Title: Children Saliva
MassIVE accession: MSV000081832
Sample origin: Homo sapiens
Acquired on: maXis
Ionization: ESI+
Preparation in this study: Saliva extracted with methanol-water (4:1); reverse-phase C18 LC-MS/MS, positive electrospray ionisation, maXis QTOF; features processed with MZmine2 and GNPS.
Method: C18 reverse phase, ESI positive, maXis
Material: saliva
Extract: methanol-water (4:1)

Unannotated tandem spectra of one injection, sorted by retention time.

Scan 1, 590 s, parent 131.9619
ProductMz = 103.954 106.734 121.968 131.959
Abundance = 12 5 100 18

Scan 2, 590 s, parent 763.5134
ProductMz = 97.075 100.078 101.072 101.093 102.075 102.129 179.002 240.006 254.982 268.178 281.102 309.083 323.105 341.076 394.336 433.303 434.292 435.298 474.314 551.324 601.493 602.483 603.498 677.493 702.512 745.582 760.572 763.522
Abundance = 8 6 100 12 6 13 5 6 6 6 9 5 5 7 8 5 5 5 6 6 15 6 6 6 5 5 6 12

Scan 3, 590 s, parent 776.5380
ProductMz = 111.096 112.114 113.071 114.090 115.091 234.977 239.011 239.997 327.079 383.141 415.274 439.197 440.215 469.912 495.264 496.266 497.270 509.298 536.315 551.327 552.321 607.391 609.396 663.453 664.454 666.450 693.981 776.534
Abundance = 35 13 56 44 14 12 14 13 16 71 12 54 17 16 68 18 16 16 13 63 22 84 21 100 29 14 14 40

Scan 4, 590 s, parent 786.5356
ProductMz = 122.095 123.089 124.089 124.113 125.085 126.126 178.963 179.002 180.995 216.981 228.995 240.028 275.238 281.100 307.098 383.124 439.199 495.266 496.285 499.588 607.377 608.385 663.446 663.503 664.435 665.449 767.416 786.546
Abundance = 19 19 100 12 42 11 15 9 9 8 10 11 14 15 12 15 13 30 12 8 12 8 44 9 14 10 13 36

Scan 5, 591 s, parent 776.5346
ProductMz = 113.070 114.095 239.999 240.962 254.961 255.964 347.067 372.118 383.112 383.168 384.149 439.201 440.203 488.161 495.265 496.275 509.337 551.333 553.326 568.226 592.004 607.382 663.470 663.645 663.714 664.468 694.015 735.949
Abundance = 26 18 17 16 18 18 18 16 16 24 29 59 31 14 100 30 20 35 20 15 19 53 85 19 19 48 66 14

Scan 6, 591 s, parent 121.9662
ProductMz = 103.954 121.967
Abundance = 20 100

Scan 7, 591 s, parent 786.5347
ProductMz = 122.097 123.094 124.087 125.088 179.000 194.989 198.989 199.018 210.993 211.990 213.002 228.999 239.005 252.011 253.157 255.006 263.101 282.113 338.213 533.409 534.391 552.325 663.456 663.512 768.522 783.692 783.800 784.643
Abundance = 10 9 100 22 12 17 10 8 11 10 17 17 13 9 9 10 13 8 8 17 18 10 29 9 9 10 9 19

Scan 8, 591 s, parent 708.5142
ProductMz = 221.079 383.143 440.205 495.269 551.326 579.978 583.744 607.397 608.387 663.449 663.506 705.598 706.555
Abundance = 22 9 62 52 61 10 16 47 20 100 39 22 23

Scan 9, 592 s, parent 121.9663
ProductMz = 103.955 121.966
Abundance = 14 100

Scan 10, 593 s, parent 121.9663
ProductMz = 103.957 104.959 121.966
Abundance = 15 2 100

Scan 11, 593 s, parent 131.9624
ProductMz = 103.958 121.966 131.963
Abundance = 21 100 13

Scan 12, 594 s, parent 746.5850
ProductMz = 101.068 224.990 225.990 238.967 239.001 240.004 240.989 254.966 254.999 256.004 256.978 283.034 309.088 325.081 339.090 343.109 409.177 412.201 425.197 477.275 495.275 509.296 510.297 593.391 663.476 677.484 678.497 746.589
Abundance = 14 36 30 32 58 37 46 29 39 19 38 15 20 42 18 14 15 14 17 17 24 37 20 15 22 43 24 100

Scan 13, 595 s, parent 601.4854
ProductMz = 164.983 179.002 180.001 180.978 195.000 197.011 198.012 199.010 213.005 214.981 220.030 229.000 229.996 237.991 281.074 282.111 284.085 297.111 303.097 304.148 390.316 448.323 449.306 545.487 554.433 599.423 599.605 601.487
Abundance = 10 11 8 12 5 7 9 6 22 12 3 19 5 5 7 5 5 7 5 4 5 3 4 4 3 4 6 100

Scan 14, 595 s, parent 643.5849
ProductMz = 104.979 121.012 123.008 137.004 153.002 171.009 179.000 180.984 187.056 197.017 228.993 373.285 374.285 389.310 391.306 392.311 407.301 408.308 459.349 601.474 601.520 602.479 604.494 625.598 630.237 641.558 641.598 643.589
Abundance = 11 6 5 8 21 6 8 6 8 19 8 13 4 5 26 11 6 7 10 16 8 11 6 6 5 5 8 100

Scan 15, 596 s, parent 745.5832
ProductMz = 224.991 238.977 239.005 240.000 240.952 240.981 241.975 252.982 254.999 256.976 258.977 309.083 323.090 339.088 340.086 409.169 410.169 411.186 495.276 509.292 580.358 661.469 664.461 677.489 678.476 742.734 743.718 745.586
Abundance = 91 24 50 16 19 54 16 49 55 15 22 20 18 24 20 22 25 28 39 18 16 17 26 31 25 17 18 100

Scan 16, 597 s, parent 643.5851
ProductMz = 121.010 131.004 137.009 139.003 152.999 171.015 183.980 200.959 226.963 252.088 307.147 335.125 340.243 359.928 369.259 390.291 391.305 392.306 420.876 601.491 603.484 621.531 626.584 640.947 641.407 641.457 641.580 643.585
Abundance = 9 13 36 14 36 23 12 11 14 14 7 18 9 12 8 9 38 10 8 8 12 9 9 10 9 12 11 100

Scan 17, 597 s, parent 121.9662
ProductMz = 94.067 95.057 100.949 103.956 105.955 121.966
Abundance = 2 1 2 14 1 100

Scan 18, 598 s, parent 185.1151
ProductMz = 99.968 100.936 111.039 115.964 116.971 117.980 120.951 126.967 127.974 128.966 133.974 139.991 141.003 142.091 143.919 143.959 145.943 145.969 156.020 159.967 161.892 161.938 161.970 163.962 179.978 180.000 180.984 185.115
Abundance = 15 5 7 6 8 42 5 17 7 6 4 9 8 5 12 66 5 5 7 5 5 6 80 5 15 7 7 100

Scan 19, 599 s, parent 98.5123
ProductMz = 78.000 83.998 86.005 87.004 87.928 88.004 89.011 89.925 92.953 96.009 97.011
Abundance = 29 14 11 100 14 67 12 6 13 47 75

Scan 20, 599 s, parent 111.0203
ProductMz = 77.999 79.000 79.018 82.998 87.004 88.006 89.002 90.005 91.008 96.008 97.011 98.007 98.960 99.013 100.013 101.012 106.016 108.020 109.019 111.020
Abundance = 7 5 2 5 49 16 5 6 3 12 9 10 4 53 35 2 5 6 9 100

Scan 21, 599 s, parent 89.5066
ProductMz = 77.999 82.997 87.004 88.005
Abundance = 9 6 100 12

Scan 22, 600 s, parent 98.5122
ProductMz = 77.999 78.998 79.995 82.995 87.004 87.050 88.004 88.952 89.006 90.010 90.946 96.010 97.010
Abundance = 26 4 5 9 100 4 8 4 5 6 5 39 12

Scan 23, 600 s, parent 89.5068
ProductMz = 77.999 82.995 86.006 87.004 88.004
Abundance = 31 6 5 100 6
